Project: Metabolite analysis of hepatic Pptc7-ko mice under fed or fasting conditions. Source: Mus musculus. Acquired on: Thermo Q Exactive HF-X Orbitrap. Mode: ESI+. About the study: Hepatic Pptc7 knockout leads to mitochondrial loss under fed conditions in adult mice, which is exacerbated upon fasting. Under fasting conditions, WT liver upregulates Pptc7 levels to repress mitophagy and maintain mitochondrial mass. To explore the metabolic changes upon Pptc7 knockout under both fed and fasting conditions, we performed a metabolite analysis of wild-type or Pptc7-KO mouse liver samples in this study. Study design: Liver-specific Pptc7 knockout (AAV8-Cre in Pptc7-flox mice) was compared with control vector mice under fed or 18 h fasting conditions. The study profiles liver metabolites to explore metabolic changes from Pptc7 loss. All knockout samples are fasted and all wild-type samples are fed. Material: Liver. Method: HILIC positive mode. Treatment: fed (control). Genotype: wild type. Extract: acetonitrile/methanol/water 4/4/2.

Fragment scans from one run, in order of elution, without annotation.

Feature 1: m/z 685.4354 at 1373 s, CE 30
mz: 685.436,670.410
abundance: 100,1

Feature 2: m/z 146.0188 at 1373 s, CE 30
mz: 62.948,56.914
abundance: 100,77

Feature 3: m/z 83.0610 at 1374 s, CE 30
mz: 83.061,56.050,55.055
abundance: 100,5,1

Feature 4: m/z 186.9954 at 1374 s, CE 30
mz: 104.993
abundance: 100

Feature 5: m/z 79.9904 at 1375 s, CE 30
mz: 53.039,61.954
abundance: 100,26

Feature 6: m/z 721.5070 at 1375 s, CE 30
mz: 59.061
abundance: 100

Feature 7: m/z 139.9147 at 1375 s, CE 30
mz: 74.097,98.976,116.986,89.963,70.041,103.992,133.084,61.993,70.066,52.910
abundance: 100,97,89,61,61,58,57,56,56,51

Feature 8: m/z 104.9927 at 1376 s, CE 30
mz: 61.085,89.999,52.042,88.999,66.059,85.893
abundance: 100,63,61,58,57,57

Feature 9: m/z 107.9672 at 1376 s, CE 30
mz: 81.045,107.967,93.058,105.109
abundance: 100,81,79,46

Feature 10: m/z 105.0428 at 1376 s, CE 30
mz: 61.085,60.082,59.069,66.070,66.898
abundance: 100,72,47,47,45

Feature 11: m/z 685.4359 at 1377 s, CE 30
mz: 685.436,670.413
abundance: 100,1

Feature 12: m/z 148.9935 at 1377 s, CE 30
mz: 101.013
abundance: 100

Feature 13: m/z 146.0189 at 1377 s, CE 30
mz: 121.120,58.066,97.953,50.906
abundance: 100,97,97,96

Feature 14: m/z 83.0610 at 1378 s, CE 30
mz: 83.061,56.050,55.055
abundance: 100,5,1

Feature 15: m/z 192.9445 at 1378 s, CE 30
mz: 107.967
abundance: 100

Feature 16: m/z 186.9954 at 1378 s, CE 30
mz: 104.993
abundance: 100

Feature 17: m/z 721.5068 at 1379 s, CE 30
mz: 59.061
abundance: 100

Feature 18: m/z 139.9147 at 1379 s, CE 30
mz: 98.976,74.097,116.986,123.056,113.046
abundance: 100,97,69,51,48

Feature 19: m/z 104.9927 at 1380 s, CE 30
mz: 61.085,101.377,58.101,72.223,99.849,54.883,67.271,76.917
abundance: 100,77,67,66,64,64,58,54

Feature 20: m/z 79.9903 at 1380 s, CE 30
mz: 53.039
abundance: 100

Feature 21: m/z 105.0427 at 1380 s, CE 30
mz: 60.081,69.894
abundance: 100,71

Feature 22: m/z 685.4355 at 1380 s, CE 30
mz: 685.436,670.413
abundance: 100,1

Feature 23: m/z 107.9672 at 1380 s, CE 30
mz: 107.967,93.058,81.045,80.050
abundance: 100,63,54,54

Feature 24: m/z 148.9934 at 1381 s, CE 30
mz: 107.967,124.081,69.915
abundance: 100,59,56

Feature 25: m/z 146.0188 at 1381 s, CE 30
mz: 60.011,51.995,119.061,123.939,61.049
abundance: 100,96,93,88,75

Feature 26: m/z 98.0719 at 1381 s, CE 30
mz: 81.045,98.072,54.035,57.045,71.061
abundance: 100,81,39,28,3

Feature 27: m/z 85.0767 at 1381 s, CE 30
mz: 57.054,85.077,68.025,57.058,56.050,62.022,50.059
abundance: 100,82,79,70,50,46,41

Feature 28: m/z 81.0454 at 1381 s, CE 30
mz: 54.035,81.045,53.998
abundance: 100,34,4

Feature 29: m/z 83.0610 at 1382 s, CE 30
mz: 83.061,56.050,66.035,54.035
abundance: 100,5,1,1

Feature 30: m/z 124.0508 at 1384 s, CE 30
mz: 83.061,107.061,111.931
abundance: 100,19,7

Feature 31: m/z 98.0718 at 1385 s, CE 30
mz: 81.045,98.072,54.035,57.045,71.061
abundance: 100,80,41,24,3

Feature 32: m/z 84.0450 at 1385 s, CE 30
mz: 84.045,56.050,53.003
abundance: 100,33,1

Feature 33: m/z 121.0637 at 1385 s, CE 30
mz: 81.045,121.064,80.038,106.040,93.045
abundance: 100,59,5,5,3

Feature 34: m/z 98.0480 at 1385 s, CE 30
mz: 81.045,54.035,57.046,71.061
abundance: 100,38,22,3

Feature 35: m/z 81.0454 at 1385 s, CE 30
mz: 54.035,81.045,53.998
abundance: 100,30,2

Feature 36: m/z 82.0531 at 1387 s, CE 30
mz: 55.038,54.035,82.053,67.030,53.998,55.002
abundance: 100,44,13,5,3,2

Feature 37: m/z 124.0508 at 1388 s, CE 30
mz: 83.061,91.918
abundance: 100,20

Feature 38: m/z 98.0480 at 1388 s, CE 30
mz: 81.045,54.035,57.046,71.061
abundance: 100,45,26,3

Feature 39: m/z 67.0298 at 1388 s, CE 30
mz: 67.030,67.055
abundance: 100,1

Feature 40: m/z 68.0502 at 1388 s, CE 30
mz: 68.050,68.033,68.027,67.030
abundance: 100,27,5,1

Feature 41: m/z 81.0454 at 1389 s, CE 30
mz: 54.035,81.045,53.998
abundance: 100,29,2

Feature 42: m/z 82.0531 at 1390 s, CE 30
mz: 55.038,54.035,82.053,67.030,53.998,55.002,67.042
abundance: 100,46,16,5,3,3,2

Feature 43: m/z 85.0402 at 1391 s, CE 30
mz: 85.040,68.025,57.054,57.034,67.055,56.050,58.029
abundance: 100,2,2,1,1,1,1

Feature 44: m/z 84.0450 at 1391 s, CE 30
mz: 84.045,56.050,53.003
abundance: 100,35,1

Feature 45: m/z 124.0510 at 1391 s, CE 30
mz: 83.061,100.099,64.981,54.070,89.952,118.029
abundance: 100,27,26,23,20,19

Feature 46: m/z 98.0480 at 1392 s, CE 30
mz: 81.045,54.035,57.045,71.061,56.038,98.048
abundance: 100,41,24,3,3,2

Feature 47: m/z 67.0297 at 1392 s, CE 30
mz: 67.030,67.055
abundance: 100,1

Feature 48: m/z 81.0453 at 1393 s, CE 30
mz: 54.035,81.045,53.998
abundance: 100,27,2

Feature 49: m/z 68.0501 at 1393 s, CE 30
mz: 68.050,68.033,68.027,67.030
abundance: 100,31,7,1

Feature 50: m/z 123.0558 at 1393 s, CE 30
mz: 82.053,123.055,80.050,106.029,52.944,103.079,84.880
abundance: 100,29,8,4,3,3,3

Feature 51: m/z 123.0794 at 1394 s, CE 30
mz: 82.053,123.079,80.050,106.029,105.111,110.908,74.029
abundance: 100,9,8,5,5,4,4
